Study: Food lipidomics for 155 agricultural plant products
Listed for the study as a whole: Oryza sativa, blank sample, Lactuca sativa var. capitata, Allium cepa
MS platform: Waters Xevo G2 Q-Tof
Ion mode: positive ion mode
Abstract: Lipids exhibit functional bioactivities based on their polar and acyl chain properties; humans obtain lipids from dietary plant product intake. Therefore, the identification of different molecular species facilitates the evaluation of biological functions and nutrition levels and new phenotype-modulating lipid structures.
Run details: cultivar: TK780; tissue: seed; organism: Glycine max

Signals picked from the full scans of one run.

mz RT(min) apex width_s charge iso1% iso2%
241.0988 13.76 9.2e2 1 - - -
253.1772 13.76 8.0e2 1 - - -
167.0730 13.76 7.8e2 2 - - -
228.1947 13.77 1.9e3 10 - - -
171.1506 13.77 1.0e3 10 - - -
304.1775 13.77 6.5e2 3 - - -
169.1190 13.77 6.4e2 1 - - -
139.0794 13.77 5.8e2 3 - - -
253.1414 13.78 8.6e2 4 - - -
235.1572 13.78 7.0e2 2 - - -
271.1571 13.78 6.5e2 5 - - -
244.1250 13.78 6.4e2 2 - - -
235.1359 13.78 5.7e2 2 - - -
229.1447 13.78 1.5e3 10 - - -
157.0846 13.78 1.2e3 1 - - -
141.0916 13.78 1.1e3 5 - - -
185.1186 13.78 1.1e3 13 - - -
179.1092 13.78 8.2e2 4 - - -
207.1431 13.78 5.9e2 1 - - -
246.1692 13.78 1.1e3 10 - - -
223.1347 13.78 9.0e2 4 - - -
262.1648 13.78 6.8e2 5 - - -
255.1209 13.78 6.5e2 5 - - -
211.0970 13.79 8.4e2 10 - - -
245.1377 13.79 7.6e2 3 - - -
151.0976 13.79 6.0e2 7 - - -
255.1554 13.80 1.3e3 2 - - -
213.1476 13.80 9.1e2 6 - - -
102.0914 13.80 6.6e2 2 - - -
137.0970 13.80 8.5e2 2 - - -
170.1290 13.81 1.6e3 20 - - -
239.1272 13.81 1.2e3 5 - - -
229.1087 13.81 7.4e2 6 - - -
309.1660 13.81 7.4e2 1 - - -
109.0656 13.81 6.8e2 2 - - -
103.9623 13.81 5.8e2 2 - - -
149.0241 13.81 9.0e2 1 - - -
215.1285 13.81 8.4e2 7 - - -
288.1835 13.81 8.1e2 3 - - -
243.1211 13.81 7.9e2 11 - - -
262.1600 13.81 6.8e2 4 - - -
197.1582 13.81 6.5e2 5 - - -
232.1577 13.81 6.2e2 1 - - -
105.9573 13.81 5.7e2 1 - - -
167.1081 13.81 1.1e3 8 - - -
245.1414 13.81 9.4e2 2 - - -
171.1035 13.81 9.1e2 3 - - -
169.1235 13.81 6.5e2 9 - - -
244.1573 13.82 8.7e2 2 - - -
246.1714 13.82 1.3e3 1 - - -
255.1593 13.82 1.2e3 12 - - -
267.1570 13.82 1.2e3 3 - - -
193.1223 13.82 7.5e2 7 - - -
391.2887 13.82 7.3e2 1 - - -
105.9542 13.83 6.9e2 2 - - -
211.1341 13.84 2.1e3 24 - - -
223.1367 13.84 7.7e2 3 - - -
129.1015 13.84 6.0e2 6 - - -
257.1385 13.84 5.8e2 2 - - -
244.1526 13.84 7.5e2 1 - - -
195.1016 13.84 5.8e2 2 - - -
190.9575 13.84 1.6e3 20 - - -
241.1370 13.84 9.8e2 3 - - -
251.1872 13.84 7.5e2 8 - - -
139.1121 13.84 5.9e2 3 - - -
211.0936 13.84 5.8e2 2 - - -
269.1771 13.85 1.2e3 2 - - -
153.0931 13.85 1.0e3 10 - - -
241.1418 13.85 6.5e2 2 - - -
217.1094 13.85 6.8e2 3 - - -
246.1378 13.85 6.7e2 2 - - -
139.0754 13.86 9.5e2 10 - - -
260.1482 13.86 9.4e2 3 1 23 -
213.1160 13.86 9.3e2 3 - - -
243.1589 13.86 7.6e2 2 - - -
245.1372 13.86 7.3e2 3 - - -
255.1235 13.86 5.8e2 4 - - -
171.1010 13.86 1.4e3 2 - - -
257.1414 13.86 8.7e2 1 - - -
269.1397 13.86 7.9e2 3 - - -
288.1811 13.86 7.6e2 3 - - -
183.1366 13.86 6.3e2 2 - - -
199.0971 13.87 1.0e3 3 - - -
137.0969 13.87 6.6e2 8 - - -
218.1408 13.87 7.8e2 3 - - -
197.1238 13.87 7.6e2 3 - - -
155.1072 13.87 1.2e3 20 - - -
279.1588 13.88 9.3e2 4 - - -
119.0900 13.88 6.7e2 4 - - -
179.1060 13.88 6.4e2 4 - - -
188.9592 13.88 1.5e3 8 - - -
239.1302 13.88 9.6e2 2 - - -
171.1042 13.88 8.1e2 2 - - -
223.1327 13.88 7.4e2 4 - - -
181.0878 13.88 6.7e2 5 - - -
115.0761 13.89 9.2e2 7 - - -
274.1674 13.89 7.2e2 7 - - -
267.1463 13.89 8.4e2 3 - - -
246.1764 13.89 7.8e2 3 - - -
211.0939 13.90 8.9e2 4 - - -
169.1210 13.90 8.1e2 2 - - -
237.1106 13.90 6.1e2 1 - - -
229.1441 13.90 1.4e3 17 - - -
213.1478 13.90 7.9e2 2 - - -
271.1580 13.91 7.7e2 3 - - -
118.0719 13.91 8.5e2 2 - - -
246.1712 13.91 8.4e2 4 - - -
199.1316 13.91 6.8e2 3 - - -
300.1848 13.91 6.3e2 3 - - -
171.1490 13.92 1.1e3 18 - - -
193.1279 13.92 1.0e3 2 - - -
255.1895 13.92 8.2e2 2 - - -
163.1387 13.92 6.6e2 2 - - -
157.0926 13.92 6.3e2 2 - - -
285.1651 13.92 6.1e2 2 - - -
183.1024 13.93 2.0e3 9 - - -
127.0760 13.93 9.5e2 3 - - -
267.1502 13.93 7.1e2 3 - - -
304.1660 13.93 6.3e2 3 - - -
209.1192 13.93 1.2e3 4 - - -
255.1206 13.93 9.7e2 3 - - -
245.1393 13.93 9.4e2 5 - - -
153.0900 13.93 8.1e2 2 - - -
256.1528 13.93 6.3e2 2 - - -
193.1220 13.93 6.0e2 3 - - -
302.1982 13.93 5.8e2 2 - - -
197.1168 13.94 9.0e2 5 - - -
262.1646 13.94 8.9e2 5 - - -
274.1639 13.94 8.7e2 2 - - -
111.0865 13.94 8.9e2 4 - - -
285.1758 13.94 8.0e2 1 - - -
304.1735 13.95 6.9e2 3 - - -
260.1500 13.95 1.2e3 4 1 15 -
246.1666 13.95 1.0e3 3 - - -
244.1554 13.95 9.9e2 7 - - -
288.1798 13.95 9.6e2 5 - - -
195.1393 13.96 7.5e2 6 - - -
169.1250 13.96 5.7e2 3 - - -
139.0502 13.97 8.6e2 4 - - -
153.0938 13.97 6.0e2 3 - - -
187.0980 13.97 1.2e3 3 - - -
129.1023 13.97 9.1e2 5 - - -
211.0910 13.97 8.9e2 2 - - -
283.1508 13.97 8.4e2 2 - - -
155.0710 13.97 6.5e2 5 - - -
227.1995 13.97 5.9e2 3 - - -
253.1391 13.98 9.1e2 2 - - -
271.1552 13.98 8.9e2 2 - - -
223.1325 13.98 7.6e2 2 - - -
227.1734 13.98 7.4e2 2 - - -
229.1401 13.99 1.4e3 2 - - -
267.1168 13.99 7.3e2 2 - - -
179.1087 13.99 6.1e2 8 - - -
237.1804 13.99 5.8e2 4 - - -
228.1960 13.99 1.4e3 9 1 17 -
276.1839 13.99 8.4e2 2 - - -
251.1874 13.99 7.6e2 3 - - -
243.1227 13.99 6.6e2 9 - - -
187.0939 14.00 7.6e2 4 - - -
271.1871 14.00 6.2e2 2 - - -
213.1132 14.00 1.3e3 10 - - -
201.1109 14.00 1.0e3 5 - - -
225.1148 14.00 7.5e2 4 - - -
255.1238 14.00 6.9e2 2 - - -
227.2077 14.00 6.3e2 2 - - -
197.1557 14.00 5.9e2 2 - - -
269.1771 14.01 8.6e2 2 - - -
139.0517 14.01 8.5e2 3 - - -
246.1701 14.01 1.1e3 4 - - -
137.0972 14.01 7.1e2 3 - - -
211.0992 14.01 6.3e2 2 - - -
251.1281 14.01 5.9e2 3 - - -
237.1157 14.01 5.8e2 2 - - -
271.1933 14.01 5.7e2 3 - - -
267.1575 14.01 1.2e3 1 - - -
179.1043 14.01 9.5e2 2 - - -
201.1141 14.02 9.4e2 6 - - -
129.1038 14.02 7.6e2 2 - - -
187.1340 14.02 7.4e2 2 - - -
279.1568 14.03 1.0e3 3 - - -
241.1410 14.03 1.0e3 3 - - -
153.0926 14.03 7.3e2 2 - - -
225.1460 14.03 5.9e2 3 - - -
253.1419 14.03 1.0e3 2 - - -
241.1455 14.03 8.8e2 8 - - -
239.1281 14.03 8.5e2 8 - - -
181.1240 14.04 7.5e2 8 - - -
239.1254 14.04 6.9e2 3 - - -
285.1639 14.04 5.8e2 1 - - -
215.1316 14.04 5.8e2 3 - - -
167.1100 14.04 8.4e2 4 - - -
269.1718 14.04 6.5e2 3 - - -
260.1534 14.04 9.7e2 3 - - -
272.1504 14.05 6.1e2 4 - - -
209.1174 14.05 1.1e3 8 - - -
171.1527 14.05 6.5e2 2 - - -
139.0527 14.06 1.1e3 2 - - -
159.1136 14.06 5.6e2 2 - - -
197.1527 14.06 7.5e2 4 - - -
111.0802 14.06 7.2e2 8 - - -
